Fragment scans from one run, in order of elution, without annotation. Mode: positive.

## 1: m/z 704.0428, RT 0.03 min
644.007:100 602.021:51 84.081:49 645.009:21 622.026:18 86.095:16 582.021:14 84.959:13 80.949:13 85.084:10

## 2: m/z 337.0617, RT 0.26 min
337.062:100 204.024:65 279.057:63 132.003:45 146.019:36 203.077:33 178.009:30 175.046:21 221.019:19 233.051:18

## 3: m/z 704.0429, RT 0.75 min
644.010:100 602.025:18 645.013:18 622.044:5

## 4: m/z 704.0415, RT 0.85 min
644.012:100 645.023:11 602.022:11 685.974:5

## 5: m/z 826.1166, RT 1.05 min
622.028:100 188.071:39 623.029:19 205.097:16 189.073:4 540.013:2 624.038:2 644.013:2 206.101:1 146.060:1

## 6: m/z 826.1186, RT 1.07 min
622.029:100 188.071:33 623.033:16 205.097:13 189.074:4 146.060:3 206.099:3 624.032:2 159.094:1 621.931:1

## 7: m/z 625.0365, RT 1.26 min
622.029:100 623.032:19 540.007:12 477.990:5 558.017:4 393.971:3 455.988:3 475.994:3 541.009:2 413.978:2

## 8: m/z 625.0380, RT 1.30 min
622.029:100 623.032:18 540.006:11 477.990:5 558.018:4 475.995:3 393.971:2 455.989:2 541.009:2 413.979:2

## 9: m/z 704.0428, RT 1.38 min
644.010:100 645.012:14 622.030:8 602.022:5 646.010:4 83.022:4

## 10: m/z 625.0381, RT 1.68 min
622.029:100 623.032:19 540.007:11 477.990:4 558.016:4 475.995:3 393.971:3 455.988:2 541.009:2 415.974:2

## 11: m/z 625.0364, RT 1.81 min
622.028:100 623.031:19 540.006:12 477.990:5 558.017:4 393.971:3 455.987:2 475.994:2 415.973:2 413.978:2

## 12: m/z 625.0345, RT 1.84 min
622.029:100 623.032:19 540.006:12 477.989:5 558.016:4 475.993:3 393.971:3 455.987:2 541.008:2 413.977:2

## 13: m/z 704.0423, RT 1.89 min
644.009:100 602.026:24 645.015:16 622.024:8 643.852:6

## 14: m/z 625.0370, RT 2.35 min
622.029:100 623.032:19 540.007:13 477.988:5 558.017:4 393.971:3 475.993:2 455.988:2 541.008:2 415.973:2

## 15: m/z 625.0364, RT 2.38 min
622.029:100 623.031:19 540.006:11 477.991:4 558.017:4 475.993:3 393.971:2 455.987:2 541.008:2 413.977:2

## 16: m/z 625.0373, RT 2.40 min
622.029:100 623.031:19 540.006:12 477.990:4 558.015:4 393.972:3 475.995:3 455.988:2 541.009:2 415.974:2

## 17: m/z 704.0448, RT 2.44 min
644.009:100 645.013:18 602.031:13 622.028:10 84.959:7 84.099:5

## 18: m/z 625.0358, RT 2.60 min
622.028:100 623.031:19 540.006:11 477.990:5 558.017:4 393.971:3 475.993:2 455.988:2 541.009:2 413.977:2

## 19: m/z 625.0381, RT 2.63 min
622.029:100 623.032:19 540.006:12 477.990:4 558.017:4 475.995:3 393.971:2 455.988:2 413.978:2 541.010:2

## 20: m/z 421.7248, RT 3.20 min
251.150:100 290.160:89 110.071:86 223.155:81 136.075:62 308.171:50 178.134:40 159.090:18 291.163:18 201.122:13

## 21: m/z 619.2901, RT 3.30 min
540.007:100 477.990:39 558.017:35 475.994:25 393.971:22 455.989:22 413.979:14 415.973:14 331.953:12 351.963:9

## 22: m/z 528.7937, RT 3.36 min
364.214:100 528.793:50 187.144:45 364.716:31 355.701:15 345.224:14 175.118:13 86.098:12 365.216:11 188.146:8

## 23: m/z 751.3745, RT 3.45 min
751.375:100 259.143:10 175.119:9 261.088:8 656.328:7 233.095:7 621.832:7 657.404:5 622.322:5 622.034:5

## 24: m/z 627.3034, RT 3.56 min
624.034:100 625.034:21 542.013:16 171.113:7 560.019:6 300.155:6 120.082:5 457.996:5 541.002:5 219.151:5

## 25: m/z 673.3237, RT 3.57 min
261.091:100 233.095:80 104.052:43 86.097:30 557.252:30 557.755:27 102.056:24 659.319:24 188.075:22 558.254:15

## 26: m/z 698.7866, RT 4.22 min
120.081:100 177.087:72 235.108:15 240.134:15 497.202:14 382.172:13 207.113:12 337.152:12 611.242:10 121.083:9

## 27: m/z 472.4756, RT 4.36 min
120.081:100 322.154:38 204.136:26 386.676:20 392.215:18 129.101:16 431.227:15 322.657:14 277.140:13 217.081:11

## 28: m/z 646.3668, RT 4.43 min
333.063:100 334.065:30 335.059:13 644.015:11 136.076:7 559.337:4 200.140:4 184.109:3 147.113:3 260.193:3

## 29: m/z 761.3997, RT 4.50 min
201.124:100 229.119:73 387.188:64 379.211:61 369.180:44 286.139:37 175.117:21 359.191:20 380.206:16 454.267:16

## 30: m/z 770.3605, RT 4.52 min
136.076:100 691.355:22 505.278:18 333.195:17 451.148:17 434.237:15 159.091:14 336.120:14 193.098:12 290.116:10

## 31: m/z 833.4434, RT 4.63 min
329.182:100 216.099:100 589.264:45 261.092:30 702.350:29 374.175:25 330.183:20 460.221:18 590.273:16 301.185:13

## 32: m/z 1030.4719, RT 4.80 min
782.353:100 1030.467:80 783.359:71 784.365:54 536.250:45 247.112:32 302.150:28 785.371:26 679.320:22 766.354:19

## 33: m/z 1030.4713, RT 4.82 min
782.355:100 1030.465:88 784.369:77 536.251:58 302.150:43 783.355:41 247.113:36 697.331:28 449.219:27 421.224:25

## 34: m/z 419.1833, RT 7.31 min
419.183:100 341.182:11 359.186:10 221.057:6 365.199:6 146.983:6 321.132:5

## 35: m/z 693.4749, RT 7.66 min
693.478:100 693.381:3

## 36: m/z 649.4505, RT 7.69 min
649.449:100 494.917:3

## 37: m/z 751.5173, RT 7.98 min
751.522:100 605.405:4

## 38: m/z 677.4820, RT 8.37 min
677.480:100 373.208:3

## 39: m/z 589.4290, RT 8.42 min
589.429:100 80.948:2 353.261:1 367.195:1

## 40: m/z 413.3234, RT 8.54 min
413.324:100 337.205:29 338.206:12 319.195:9 337.166:5 109.064:5

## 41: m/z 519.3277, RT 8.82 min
519.326:100 361.304:12 517.392:11 503.406:8 467.391:8 459.303:7 147.116:7 501.311:7 277.210:7 161.132:6

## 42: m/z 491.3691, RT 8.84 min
491.368:100 268.142:17 489.351:9 133.102:7 379.171:6 147.114:6 439.359:6 475.384:6 287.276:5 317.293:5

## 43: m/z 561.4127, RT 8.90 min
561.413:100 559.128:61 559.406:10 281.170:5 339.253:5 283.189:4 337.235:4 543.402:4 95.084:3

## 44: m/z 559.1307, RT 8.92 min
559.131:100 357.069:4 287.006:3 301.063:3 223.063:2 225.059:2 227.039:2 226.047:2 281.173:2 557.386:2

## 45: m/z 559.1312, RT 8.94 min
559.130:100 225.059:7 355.074:6 357.069:5 287.008:4 223.067:4 226.040:4 302.061:4 123.121:3 224.059:3

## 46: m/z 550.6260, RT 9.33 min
550.628:100 298.341:7 125.058:4 123.124:4

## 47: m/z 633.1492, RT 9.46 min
633.153:100 357.067:11 356.071:8 223.062:7 355.070:5 225.044:4 227.043:4 359.069:4 299.055:4 343.020:3

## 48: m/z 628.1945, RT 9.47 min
355.070:100 223.063:47 299.062:36 285.010:31 356.070:23 357.067:18 359.029:16 371.099:16 224.065:15 281.051:14

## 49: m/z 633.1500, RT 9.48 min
633.150:100 357.069:10 223.063:7 356.072:7 355.072:4 358.069:3 300.066:3 285.006:3 281.051:3 301.061:3

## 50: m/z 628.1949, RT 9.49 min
355.070:100 223.064:54 356.071:38 285.010:34 299.062:32 359.028:24 357.070:20 371.102:20 225.043:17 281.053:12

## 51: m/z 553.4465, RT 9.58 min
550.627:100 551.630:49 111.044:8 149.132:7 298.351:6 184.889:6 355.067:5 121.104:5 115.075:5 535.448:5

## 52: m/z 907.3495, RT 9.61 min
907.349:100 904.388:2 887.400:2

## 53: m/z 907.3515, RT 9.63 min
907.353:100 283.020:5

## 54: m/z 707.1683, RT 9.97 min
707.169:100 357.069:7 356.072:6 355.069:6 358.067:4 285.010:4 359.028:4 300.063:3 361.028:3 301.059:3

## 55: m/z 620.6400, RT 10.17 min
540.005:100 477.990:35 558.017:28 393.970:20 475.994:17 455.987:16 415.973:12 331.954:11 413.976:11 351.961:10

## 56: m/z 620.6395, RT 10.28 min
540.007:100 477.990:34 558.018:33 475.994:21 393.971:19 455.987:17 415.974:15 413.975:11 541.009:10 331.954:9

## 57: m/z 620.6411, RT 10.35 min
540.007:100 477.990:36 558.016:33 393.970:21 475.993:19 455.987:17 413.977:15 331.953:12 541.009:10 351.961:10

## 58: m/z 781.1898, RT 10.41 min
781.187:100 299.063:10 355.069:10 357.066:9 356.069:8 359.028:5 300.061:5 360.032:4 285.009:4 373.097:4

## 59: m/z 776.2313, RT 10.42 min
355.071:100 299.063:47 359.030:39 356.071:34 371.100:33 223.065:31 285.010:28 429.090:27 357.068:14 281.049:13

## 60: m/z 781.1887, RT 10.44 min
781.186:100 357.069:12 356.070:11 355.070:10 299.063:7 300.062:5 361.030:5 223.062:5 301.060:4 360.030:4

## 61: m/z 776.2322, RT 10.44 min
355.069:100 299.063:44 359.028:42 356.072:37 223.064:34 371.100:29 285.010:23 429.089:20 357.066:20 300.064:15

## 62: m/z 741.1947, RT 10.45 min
299.061:100 359.028:52 281.051:49 239.096:36 149.044:32 167.056:32 300.062:31 415.036:31 341.019:27 355.071:22

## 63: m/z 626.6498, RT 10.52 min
624.034:100 623.033:93 542.015:16 541.006:14 479.002:10 190.902:9 394.976:9 355.070:7 559.015:7 477.988:7

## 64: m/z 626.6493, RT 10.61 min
623.032:100 624.031:88 541.010:14 542.008:10 355.072:9 625.028:9 477.002:7 540.006:7 190.904:7 478.985:6

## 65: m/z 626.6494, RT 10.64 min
623.033:100 624.031:100 190.902:16 541.007:15 625.034:14 355.071:13 542.005:9 456.993:8 622.025:7 478.987:6

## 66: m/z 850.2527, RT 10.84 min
355.070:100 371.101:40 356.070:35 299.061:29 359.028:28 429.087:25 285.010:16 223.062:16 445.118:14 357.070:12

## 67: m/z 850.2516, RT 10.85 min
355.070:100 356.071:39 371.102:39 299.062:33 359.028:28 429.087:26 223.063:22 357.069:22 285.011:15 360.030:13

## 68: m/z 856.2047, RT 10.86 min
856.205:100 357.068:40 355.071:38 356.070:29 358.069:19 299.064:16 359.029:16 371.102:14 373.097:12 301.061:12

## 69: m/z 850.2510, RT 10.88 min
355.070:100 371.101:36 356.070:32 299.062:32 359.028:30 429.089:23 223.064:23 357.068:17 285.010:15 281.051:13

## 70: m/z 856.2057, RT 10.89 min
856.209:100 357.068:58 355.069:42 356.071:36 358.068:20 431.089:20 361.027:19 299.065:17 300.062:17 301.060:16

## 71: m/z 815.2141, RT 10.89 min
355.071:100 299.061:64 239.094:51 285.010:35 356.070:33 281.052:33 359.031:32 167.057:26 357.068:23 415.036:18

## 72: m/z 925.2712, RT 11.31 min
355.071:100 371.101:44 356.070:36 429.089:36 299.062:35 359.028:33 357.066:25 285.008:17 223.064:16 372.102:15

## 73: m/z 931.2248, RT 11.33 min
929.226:100 931.224:77 357.069:40 355.068:35 356.070:31 373.099:24 358.069:21 432.090:19 374.099:18 431.087:16

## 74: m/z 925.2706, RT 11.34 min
355.070:100 371.101:40 429.088:40 359.029:40 356.071:35 299.062:34 357.069:22 285.010:17 430.089:16 223.065:15

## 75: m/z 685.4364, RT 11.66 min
685.436:100

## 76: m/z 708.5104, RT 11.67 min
607.391:100 551.330:88 495.266:85 663.453:69 664.455:41 552.333:35 608.392:35 496.271:30 439.207:16 553.337:11

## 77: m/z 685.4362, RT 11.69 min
685.436:100

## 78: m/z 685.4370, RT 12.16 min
685.437:100 216.923:14 158.962:11 226.954:8 123.043:7 156.987:6 218.920:5 181.086:5 148.981:4 165.055:4

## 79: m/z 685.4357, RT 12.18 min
685.432:100 175.035:8 216.921:6 683.625:4 90.979:4 123.042:4 683.427:4 132.988:4 158.966:4 218.919:4

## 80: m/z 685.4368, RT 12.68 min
685.438:100 158.963:17 226.951:12 216.925:9 209.077:8 411.209:6 618.929:5

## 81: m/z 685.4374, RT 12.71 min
685.438:100 226.951:22 132.992:12 158.963:10 90.979:7 176.032:7 162.999:7 181.083:7 175.035:7 156.989:6

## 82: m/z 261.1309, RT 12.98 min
261.130:100 189.092:8 147.081:6 161.098:5 90.980:5 259.119:5 131.088:4

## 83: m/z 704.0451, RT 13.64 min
644.009:100 645.016:17 622.026:6 602.028:6 84.084:4

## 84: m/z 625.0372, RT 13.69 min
622.029:100 623.032:18 540.006:12 477.989:4 558.017:4 475.994:3 393.972:3 455.988:2 541.007:2 413.978:2

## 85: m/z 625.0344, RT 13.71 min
622.029:100 623.031:19 540.006:13 477.990:5 558.018:4 475.994:3 393.972:3 455.987:2 541.009:2 413.977:2

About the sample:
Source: Homo sapiens
Instrument: maXis
Study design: Plasma from people with and without HIV, with and without major depressive disorder (MDD), was analysed to test a low-biomass protocol. Groups cross HIV status, AIDS status and MDD history, with extraction blanks run on two plates.
Sample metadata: material: blood plasma; clinical group: HIV-, Lifetime MDD
Project: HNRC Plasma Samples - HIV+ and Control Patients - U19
